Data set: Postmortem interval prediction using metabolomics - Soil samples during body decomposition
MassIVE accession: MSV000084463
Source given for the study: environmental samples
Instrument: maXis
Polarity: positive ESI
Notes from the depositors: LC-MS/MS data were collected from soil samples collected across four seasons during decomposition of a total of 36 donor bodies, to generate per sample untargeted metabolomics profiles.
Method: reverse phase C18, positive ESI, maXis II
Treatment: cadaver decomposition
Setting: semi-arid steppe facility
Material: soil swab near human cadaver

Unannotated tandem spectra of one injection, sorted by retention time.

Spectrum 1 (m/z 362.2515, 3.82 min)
#peak_mz,abundance
109.059,346
139.081,247
141.095,229
163.076,999
164.086,297
193.129,219
203.138,203
238.162,208
247.130,263
255.229,203
289.163,211
343.185,338
343.220,294
362.250,640

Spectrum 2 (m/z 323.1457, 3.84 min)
#peak_mz,abundance
177.095,42
214.977,48
217.120,47
217.155,49
249.156,47
251.141,47
271.155,52
289.173,94
293.129,43
305.203,44
321.121,64
321.165,205
321.222,56
323.144,999

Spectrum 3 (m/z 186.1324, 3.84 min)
#peak_mz,abundance
95.082,206
123.081,87
133.096,119
141.058,82
147.116,115
151.076,308
163.113,999
169.125,69
180.017,115
181.125,115
181.950,82
186.131,351

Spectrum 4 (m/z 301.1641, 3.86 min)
#peak_mz,abundance
91.062,108
99.009,124
127.108,139
161.091,165
179.110,305
196.134,118
225.107,170
226.086,108
243.126,271
261.101,147
270.192,108
283.151,999
284.156,186
284.214,155

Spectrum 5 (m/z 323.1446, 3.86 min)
#peak_mz,abundance
135.059,309
180.068,557
181.052,320
187.159,348
189.111,441
199.117,353
220.167,353
243.178,337
279.178,342
289.174,999
303.177,392
305.185,315
307.187,933
321.169,497

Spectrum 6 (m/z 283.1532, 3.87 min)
#peak_mz,abundance
122.067,510
149.136,549
181.128,519
182.045,637
183.136,598
186.911,901
195.161,686
243.126,490
246.163,539
265.094,656
265.164,999
265.257,852
267.063,686
281.123,500

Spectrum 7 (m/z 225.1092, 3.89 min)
#peak_mz,abundance
121.065,171
127.117,140
145.094,119
151.070,158
153.082,176
167.062,119
167.104,153
171.100,135
189.090,122
191.135,163
198.162,127
207.133,368
209.154,365
225.111,999

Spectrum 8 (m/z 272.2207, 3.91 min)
#peak_mz,abundance
76.911,116
121.106,118
144.098,115
153.128,120
158.145,268
201.124,116
211.078,81
226.187,240
226.217,999
227.219,224
228.216,137
237.116,79
247.097,123
255.161,152

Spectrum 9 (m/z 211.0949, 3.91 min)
#peak_mz,abundance
91.057,192
95.092,135
96.048,74
105.034,676
106.034,150
119.085,67
130.116,211
135.118,368
149.058,999
150.062,93
183.136,186
193.119,384
211.094,753

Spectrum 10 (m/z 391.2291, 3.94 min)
#peak_mz,abundance
125.093,187
157.065,185
163.072,159
167.034,171
173.098,217
217.147,187
224.118,167
245.142,376
355.188,261
355.216,205
373.218,999
374.208,265
389.196,404
389.284,211

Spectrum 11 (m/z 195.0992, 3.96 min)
#peak_mz,abundance
159.116,199
195.098,999

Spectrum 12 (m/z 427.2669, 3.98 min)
#peak_mz,abundance
126.096,41
152.999,36
189.115,51
193.125,36
197.079,36
224.106,38
311.140,61
373.182,36
377.276,40
381.185,47
391.199,36
425.218,80
425.256,149
427.265,999

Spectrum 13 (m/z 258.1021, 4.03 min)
#peak_mz,abundance
105.034,499
160.993,361
163.077,472
164.066,194
164.083,505
173.047,227
178.992,245
184.172,381
197.011,295
209.073,194
211.020,217
215.021,999
239.125,161
240.125,413

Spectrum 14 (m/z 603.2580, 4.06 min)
#peak_mz,abundance
261.107,284
262.116,27
363.178,56
364.170,21
365.135,999
365.198,35
366.063,20
366.139,192
367.119,44
367.196,27
369.228,31

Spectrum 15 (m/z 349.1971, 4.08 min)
#peak_mz,abundance
126.101,123
160.131,116
197.141,194
211.129,204
215.153,151
277.221,149
293.184,149
293.212,280
304.146,180
311.224,251
333.194,130
347.123,154
347.174,156
349.194,999

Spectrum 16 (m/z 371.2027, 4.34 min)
#peak_mz,abundance
167.068,170
181.086,91
195.100,114
200.204,97
209.109,196
211.090,167
277.220,127
281.135,258
295.184,126
334.202,83
351.219,117
353.268,90
369.148,82
369.221,999

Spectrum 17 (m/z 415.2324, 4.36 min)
#peak_mz,abundance
97.091,85
121.098,87
171.103,91
189.114,191
194.131,106
227.121,100
242.137,111
244.155,90
285.099,90
299.245,123
311.216,91
397.217,118
413.238,188
415.227,999

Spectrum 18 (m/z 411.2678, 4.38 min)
#peak_mz,abundance
107.086,43
169.047,45
189.095,46
239.092,43
247.092,48
249.107,45
259.140,67
277.181,41
285.096,40
293.219,68
393.222,42
409.213,114
409.264,113
411.271,999

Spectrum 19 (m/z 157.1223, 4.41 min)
#peak_mz,abundance
93.079,89
95.090,116
97.060,124
97.105,84
102.094,67
121.085,92
157.120,999

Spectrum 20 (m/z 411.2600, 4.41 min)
#peak_mz,abundance
181.105,147
233.165,143
240.185,118
247.091,150
266.161,136
293.206,160
333.186,132
351.231,122
376.214,132
385.172,180
393.221,219
409.234,303
409.260,260
411.263,999

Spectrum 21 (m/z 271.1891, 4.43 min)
#peak_mz,abundance
111.086,203
119.083,224
125.035,210
132.103,182
138.130,203
149.062,251
171.132,286
174.100,182
189.114,367
216.186,192
254.169,300
254.195,189
255.163,290
271.187,999

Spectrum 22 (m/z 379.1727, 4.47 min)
#peak_mz,abundance
99.083,68
149.055,65
172.142,87
173.102,66
209.120,74
234.074,72
301.124,81
331.222,69
335.106,96
335.153,117
335.179,175
377.187,173
377.236,118
379.168,999

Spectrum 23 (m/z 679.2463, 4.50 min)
#peak_mz,abundance
335.183,65
337.103,510
338.111,98
347.181,49
349.195,157
351.212,309
352.230,50
353.233,79
363.161,47
365.133,999
365.192,58
366.137,202
367.154,57
367.213,98

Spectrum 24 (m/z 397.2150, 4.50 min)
#peak_mz,abundance
95.054,317
123.115,361
143.072,395
163.073,356
179.052,385
182.083,341
205.053,317
211.034,327
268.150,336
304.367,336
361.214,336
380.254,356
395.215,741
397.212,999

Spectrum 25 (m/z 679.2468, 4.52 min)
#peak_mz,abundance
335.205,75
337.105,729
338.077,48
338.113,138
349.197,110
351.210,216
353.229,113
365.079,108
365.135,999
365.186,96
366.135,173
367.139,58
367.183,63
367.218,81

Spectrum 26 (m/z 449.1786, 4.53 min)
#peak_mz,abundance
205.057,111
219.125,146
227.119,211
233.047,149
241.082,115
241.109,138
261.083,138
273.091,118
317.067,114
411.244,135
429.237,143
447.230,203
447.276,217
449.174,999

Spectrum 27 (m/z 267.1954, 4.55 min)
#peak_mz,abundance
93.064,593
99.081,999
125.101,451
152.107,521
154.084,593
195.135,628
199.128,583
249.141,689
249.182,822
251.081,451
251.149,548
251.195,831
251.216,575
255.055,575

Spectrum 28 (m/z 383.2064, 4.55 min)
#peak_mz,abundance
107.086,125
195.092,63
223.064,64
239.160,65
251.113,88
276.213,74
295.097,81
317.199,74
336.218,77
337.142,75
365.186,77
381.227,563
381.288,69
383.205,999

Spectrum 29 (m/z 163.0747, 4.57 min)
#peak_mz,abundance
105.034,278
163.078,999

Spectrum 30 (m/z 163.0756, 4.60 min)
#peak_mz,abundance
83.050,82
105.015,79
105.035,572
121.032,295
163.078,999

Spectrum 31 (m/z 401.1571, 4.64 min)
#peak_mz,abundance
123.083,112
141.081,99
163.076,144
195.105,110
209.054,100
212.142,96
214.214,95
217.130,95
227.129,175
283.155,99
383.216,95
399.235,438
399.313,224
401.156,999

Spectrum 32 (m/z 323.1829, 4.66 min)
#peak_mz,abundance
107.084,266
139.103,262
166.133,358
195.099,436
198.060,257
208.122,454
226.136,419
239.116,349
279.187,323
289.179,463
305.159,511
307.199,292
321.206,493
323.184,999

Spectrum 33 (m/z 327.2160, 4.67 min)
#peak_mz,abundance
109.101,527
111.081,683
125.097,622
155.103,582
175.110,522
211.131,613
279.196,507
291.160,713
291.204,537
308.185,658
309.202,999
310.210,914
311.161,532
311.217,683

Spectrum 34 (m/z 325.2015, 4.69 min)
#peak_mz,abundance
85.064,454
95.083,864
99.079,486
125.097,534
177.132,513
181.093,438
189.110,421
209.073,551
287.151,481
291.201,772
307.190,999
308.189,886
308.231,832
323.187,697

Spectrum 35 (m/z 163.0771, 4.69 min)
#peak_mz,abundance
81.040,88
99.076,76
105.032,287
106.042,81
107.082,85
163.075,999

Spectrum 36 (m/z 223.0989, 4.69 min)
#peak_mz,abundance
97.091,113
137.035,122
139.069,170
149.001,163
149.021,318
163.111,108
165.150,108
177.056,999
178.007,106
178.067,151
180.124,134
187.109,87
197.048,127
223.095,210

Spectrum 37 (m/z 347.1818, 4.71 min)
#peak_mz,abundance
105.037,134
137.020,101
139.115,85
149.058,111
165.058,118
171.098,85
181.046,185
189.091,101
214.145,112
235.204,100
265.226,109
331.198,170
345.174,130
347.183,999

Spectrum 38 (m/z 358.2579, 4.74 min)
#peak_mz,abundance
95.091,279
151.072,282
155.107,258
163.074,999
171.095,269
172.118,344
238.142,285
244.135,330
247.105,252
275.206,242
338.198,269
339.221,311
356.201,242
358.259,811

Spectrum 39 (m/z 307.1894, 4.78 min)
#peak_mz,abundance
107.052,205
111.079,257
119.068,189
159.115,215
165.092,269
191.107,324
208.107,184
245.183,264
271.180,191
289.174,999
290.171,243
291.189,514
305.171,334
307.186,952

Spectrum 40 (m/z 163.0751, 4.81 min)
#peak_mz,abundance
105.028,121
163.076,999

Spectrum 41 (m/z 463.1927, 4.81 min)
#peak_mz,abundance
191.113,70
217.139,83
227.129,89
229.148,84
243.093,123
255.109,70
255.165,118
331.206,70
341.157,108
443.264,107
444.280,69
461.236,131
461.279,122
463.191,999

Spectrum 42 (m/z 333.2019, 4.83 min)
#peak_mz,abundance
95.088,19
121.104,17
149.062,122
167.129,17
179.142,16
203.112,23
275.201,16
278.212,16
279.231,108
295.227,32
297.236,27
303.113,16
331.181,33
333.201,999

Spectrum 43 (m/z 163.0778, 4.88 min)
#peak_mz,abundance
105.036,334
163.078,999

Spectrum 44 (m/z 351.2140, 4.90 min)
#peak_mz,abundance
97.028,42
133.097,43
137.092,62
180.093,42
193.121,53
205.124,51
223.098,47
230.140,54
277.141,43
279.233,68
297.235,86
331.242,45
349.196,334
351.212,999

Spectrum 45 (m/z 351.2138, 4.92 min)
#peak_mz,abundance
105.076,47
106.069,46
171.117,56
221.111,94
231.125,61
233.120,47
235.134,50
263.124,71
313.175,47
333.201,61
349.103,51
349.165,59
349.198,304
351.215,999

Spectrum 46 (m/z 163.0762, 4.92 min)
#peak_mz,abundance
105.015,317
105.034,777
106.038,555
121.000,999
131.051,555
136.998,555

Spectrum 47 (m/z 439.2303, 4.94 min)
#peak_mz,abundance
171.110,38
179.110,48
185.129,38
223.095,64
246.062,36
249.067,36
253.137,49
288.177,41
315.213,34
422.279,43
437.169,53
437.231,53
437.254,66
439.230,999

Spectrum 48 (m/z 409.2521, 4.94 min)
#peak_mz,abundance
124.112,50
145.104,38
213.058,62
221.108,59
265.141,51
313.106,40
317.194,45
390.289,44
393.270,40
407.213,49
407.245,81
407.301,49
407.338,42
409.252,999

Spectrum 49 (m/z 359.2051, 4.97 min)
#peak_mz,abundance
97.105,227
125.098,323
163.077,999
179.074,215
179.109,344
189.114,768
197.117,455
261.120,251
321.246,335
340.226,248
341.202,679
342.198,350
357.191,263
357.284,233

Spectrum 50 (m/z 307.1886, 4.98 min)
#peak_mz,abundance
95.082,423
109.100,867
125.056,416
161.136,485
171.106,423
175.112,673
197.047,707
221.116,506
233.050,596
243.197,569
281.215,520
284.165,548
291.198,999
291.240,458

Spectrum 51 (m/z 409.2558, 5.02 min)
#peak_mz,abundance
97.068,63
177.120,62
182.127,56
193.121,109
207.126,76
211.004,64
317.204,73
355.291,64
373.270,58
375.325,64
392.284,59
407.193,76
407.236,305
409.256,999

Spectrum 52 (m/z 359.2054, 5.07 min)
#peak_mz,abundance
95.084,127
111.084,149
113.096,143
125.100,142
163.045,188
163.077,999
167.108,282
173.113,128
179.074,133
185.121,169
195.100,229
323.197,128
341.131,121
341.196,124

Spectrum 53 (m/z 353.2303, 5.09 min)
#peak_mz,abundance
193.116,69
207.136,85
235.130,53
243.207,66
251.122,154
261.224,58
275.200,54
279.195,60
279.237,165
291.151,55
337.270,128
351.216,233
351.258,68
353.231,999

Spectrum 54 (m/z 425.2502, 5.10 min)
#peak_mz,abundance
109.065,123
165.094,130
207.136,785
212.098,133
225.109,132
251.117,344
253.134,151
265.146,138
267.159,432
268.154,146
299.130,205
423.206,287
423.239,261
425.255,999

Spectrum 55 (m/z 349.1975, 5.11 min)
#peak_mz,abundance
121.025,47
137.086,55
181.089,75
197.115,98
203.082,53
203.107,226
219.100,127
233.109,103
275.129,348
277.134,75
277.158,59
332.201,106
347.184,206
349.194,999

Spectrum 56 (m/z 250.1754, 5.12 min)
#peak_mz,abundance
107.082,119
109.104,107
123.117,203
125.092,117
135.079,194
167.097,103
177.080,91
191.150,126
191.175,194
207.074,105
228.966,103
231.187,137
248.190,121
250.177,999

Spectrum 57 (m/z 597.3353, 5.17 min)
#peak_mz,abundance
111.047,111
209.106,133
221.105,139
223.139,114
227.130,133
250.148,109
281.143,183
335.209,107
337.109,107
351.227,146
359.186,113
563.407,107
594.363,151
595.340,999

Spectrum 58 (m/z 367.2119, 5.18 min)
#peak_mz,abundance
172.141,43
173.136,73
195.103,139
211.096,167
223.128,40
227.153,50
275.200,42
293.208,45
351.253,42
365.049,72
365.137,999
365.198,209
365.243,50
367.212,397

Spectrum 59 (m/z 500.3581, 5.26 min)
#peak_mz,abundance
141.124,87
165.092,96
172.134,99
177.118,92
183.098,100
198.156,187
261.108,134
295.221,106
340.250,103
372.247,85
445.276,96
498.274,110
498.340,354
500.354,999

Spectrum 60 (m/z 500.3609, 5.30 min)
#peak_mz,abundance
166.118,78
198.153,164
261.110,146
265.135,142
276.200,78
277.190,96
310.247,84
311.221,90
326.214,85
354.258,81
358.216,115
498.269,133
498.345,160
500.359,999
